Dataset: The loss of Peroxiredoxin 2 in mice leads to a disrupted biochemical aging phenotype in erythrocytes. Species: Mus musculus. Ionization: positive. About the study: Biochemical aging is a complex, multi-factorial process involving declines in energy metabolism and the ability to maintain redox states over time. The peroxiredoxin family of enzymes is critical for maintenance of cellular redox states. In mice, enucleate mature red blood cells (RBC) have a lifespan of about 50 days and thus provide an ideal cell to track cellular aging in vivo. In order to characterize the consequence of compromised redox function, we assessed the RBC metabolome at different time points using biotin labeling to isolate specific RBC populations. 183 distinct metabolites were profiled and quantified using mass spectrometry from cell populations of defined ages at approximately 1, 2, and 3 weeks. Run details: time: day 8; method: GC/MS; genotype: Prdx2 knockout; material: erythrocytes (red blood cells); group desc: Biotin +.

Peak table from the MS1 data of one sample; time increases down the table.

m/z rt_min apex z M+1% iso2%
67.0 6.14 6.0e4 - - -
143.1 6.15 8.1e4 - - -
144.3 6.15 7.3e4 - - -
120.2 6.15 6.4e4 - - -
146.4 6.16 1.1e5 - - -
201.2 6.16 1.0e5 - - -
117.1 6.16 1.0e5 - - -
129.2 6.16 6.8e4 - - -
96.3 6.19 1.0e5 - - -
169.4 6.19 8.3e4 - - -
145.1 6.19 2.6e5 - - -
135.8 6.19 2.5e5 - - -
310.5 6.19 2.1e5 - - -
188.3 6.19 1.6e5 - - -
256.1 6.19 1.4e5 1 28 -
145.7 6.19 1.2e5 - - -
112.1 6.19 1.2e5 - - -
288.9 6.19 1.2e5 - - -
122.0 6.19 1.2e5 - - -
126.1 6.19 1.1e5 - - -
266.3 6.19 1.0e5 - - -
309.4 6.19 8.6e4 - - -
109.0 6.19 8.0e4 - - -
219.1 6.19 7.7e4 - - -
86.1 6.19 7.6e4 - - -
123.0 6.20 2.8e5 1 16 -
180.1 6.20 2.8e5 - - -
178.1 6.20 2.7e5 - - -
270.1 6.20 2.6e5 1 30 -
197.0 6.20 2.4e5 1 13 14
291.4 6.20 2.3e5 - - -
107.0 6.20 2.3e5 - - -
268.2 6.20 2.2e5 - - -
150.2 6.20 2.2e5 - - -
60.1 6.20 2.1e5 - - -
279.9 6.20 2.0e5 - - -
85.1 6.20 2.0e5 - - -
79.1 6.20 1.9e5 - - -
56.1 6.20 1.8e5 - - -
290.6 6.20 1.7e5 - - -
188.0 6.20 1.6e5 - - -
176.2 6.20 1.6e5 - - -
102.0 6.20 1.6e5 - - -
66.1 6.20 1.6e5 - - -
174.9 6.20 1.5e5 - - -
203.0 6.20 1.5e5 - - -
318.1 6.20 1.5e5 1 10 -
166.0 6.20 1.5e5 - - -
287.2 6.20 1.4e5 - - -
101.1 6.20 1.3e5 - - -
129.0 6.20 1.3e5 - - -
63.1 6.20 1.3e5 - - -
164.1 6.20 1.3e5 - - -
129.9 6.20 1.3e5 - - -
113.1 6.20 1.3e5 - - -
161.0 6.20 1.2e5 - - -
307.4 6.20 8.7e4 - - -
202.3 6.20 8.2e4 - - -
229.1 6.20 7.5e4 - - -
52.1 6.20 7.4e4 - - -
252.1 6.20 6.8e4 - - -
53.1 6.20 6.8e4 - - -
84.2 6.20 6.6e4 - - -
186.8 6.20 6.5e4 - - -
251.0 6.20 6.3e4 - - -
83.1 6.20 6.1e4 - - -
108.1 6.20 6.0e4 - - -
265.0 6.20 5.9e4 - - -
204.2 6.20 2.6e5 - - -
114.1 6.20 2.6e5 - - -
104.0 6.20 2.5e5 - - -
87.1 6.20 2.3e5 - - -
106.0 6.20 1.4e5 - - -
51.1 6.20 1.2e5 - - -
218.1 6.20 8.8e4 - - -
62.2 6.20 8.5e4 - - -
96.0 6.20 8.1e4 - - -
218.5 6.21 8.6e4 - - -
144.1 6.22 1.1e5 - - -
99.1 6.22 6.7e4 - - -
160.1 6.23 1.8e5 - - -
143.1 6.23 6.5e4 - - -
69.1 6.23 2.6e5 - - -
128.1 6.23 1.8e5 - - -
56.1 6.23 1.4e5 - - -
126.2 6.23 7.9e4 - - -
146.6 6.24 1.9e5 - - -
114.1 6.24 8.7e4 - - -
221.1 6.27 6.3e4 1 25 -
66.3 6.28 7.4e4 - - -
267.1 6.28 6.7e4 - - -
120.1 6.31 6.2e4 - - -
71.6 6.31 6.8e4 - - -
191.3 6.32 1.1e5 - - -
189.2 6.33 2.1e5 1 20 -
221.1 6.33 1.4e5 - - -
133.1 6.33 9.9e4 - - -
188.2 6.33 9.8e4 - - -
114.3 6.33 7.3e4 - - -
263.0 6.33 6.0e4 - - -
146.5 6.33 1.5e5 - - -
282.1 6.34 7.3e4 - - -
169.4 6.36 8.8e4 - - -
57.1 6.36 6.0e4 - - -
169.0 6.37 6.8e4 - - -
281.0 6.37 9.0e4 - - -
96.1 6.38 6.3e4 - - -
299.2 6.38 1.1e5 - - -
193.1 6.38 7.8e4 - - -
205.9 6.39 6.2e4 - - -
170.2 6.40 5.9e4 - - -
100.0 6.41 7.4e4 - - -
145.8 6.41 5.9e4 - - -
316.1 6.41 2.8e5 1 17 -
266.2 6.41 1.4e5 - - -
133.1 6.41 1.2e5 - - -
267.1 6.41 6.9e4 - - -
187.9 6.41 6.2e4 - - -
154.9 6.41 6.0e4 - - -
151.1 6.42 1.0e5 - - -
178.1 6.42 6.0e4 - - -
100.2 6.42 8.8e4 - - -
148.1 6.43 1.6e5 - - -
141.3 6.43 1.2e5 - - -
76.0 6.43 8.6e4 - - -
204.9 6.43 6.6e4 - - -
216.0 6.43 6.4e4 - - -
299.1 6.44 1.3e5 - - -
280.7 6.44 8.2e4 - - -
149.1 6.44 7.7e4 - - -
82.1 6.46 1.8e5 - - -
167.1 6.46 1.4e5 - - -
54.1 6.46 1.3e5 - - -
206.5 6.46 1.2e5 - - -
70.2 6.46 1.1e5 - - -
67.2 6.46 9.3e4 - - -
57.1 6.46 9.3e4 - - -
194.9 6.46 7.1e4 - - -
110.1 6.46 7.1e4 - - -
69.0 6.46 2.6e5 - - -
68.1 6.46 2.2e5 - - -
96.1 6.46 1.7e5 - - -
209.2 6.46 1.5e5 - - -
58.1 6.46 1.4e5 - - -
429.2 6.46 1.1e5 1 43 18
195.3 6.46 1.1e5 - - -
152.1 6.46 1.1e5 - - -
84.1 6.46 1.0e5 - - -
86.1 6.46 1.0e5 1 9 -
55.2 6.46 9.0e4 - - -
71.2 6.46 7.9e4 - - -
205.6 6.46 6.6e4 - - -
83.1 6.46 6.6e4 - - -
77.9 6.46 6.4e4 - - -
130.9 6.46 6.3e4 - - -
97.1 6.46 6.2e4 - - -
223.3 6.46 8.9e4 - - -
193.2 6.46 6.1e4 - - -
325.2 6.46 6.0e4 - - -
149.2 6.47 8.3e4 - - -
324.8 6.47 8.3e4 - - -
119.6 6.47 6.0e4 - - -
174.2 6.50 2.4e5 - - -
95.3 6.50 7.3e4 - - -
248.2 6.50 7.1e4 - - -
192.2 6.51 1.0e5 - - -
120.1 6.51 1.0e5 - - -
221.2 6.51 6.2e4 - - -
191.2 6.51 1.3e5 - - -
146.2 6.51 8.8e4 - - -
86.2 6.51 8.2e4 - - -
58.0 6.51 8.2e4 - - -
281.3 6.53 1.0e5 - - -
213.1 6.53 7.2e4 - - -
282.2 6.54 2.5e5 1 13 13
56.1 6.54 1.5e5 - - -
283.3 6.54 1.1e5 1 30 20
97.2 6.54 1.0e5 - - -
98.2 6.54 6.2e4 - - -
111.3 6.54 6.0e4 - - -
125.0 6.54 1.4e5 - - -
267.1 6.54 1.3e5 - - -
140.3 6.54 8.0e4 - - -
192.3 6.54 7.2e4 - - -
131.0 6.54 6.9e4 - - -
71.8 6.55 7.7e4 - - -
76.1 6.55 6.8e4 - - -
133.1 6.55 1.2e5 - - -
298.9 6.55 8.0e4 - - -
55.1 6.55 6.0e4 - - -
74.1 6.58 1.1e5 - - -
146.4 6.58 8.8e4 - - -
115.1 6.58 6.3e4 - - -
281.0 6.59 1.2e5 - - -
193.1 6.59 9.3e4 - - -
206.2 6.59 8.7e4 - - -
148.5 6.60 7.1e4 - - -
205.6 6.61 7.0e4 - - -
466.2 6.65 1.1e5 1 39 -
206.7 6.65 2.4e5 - - -
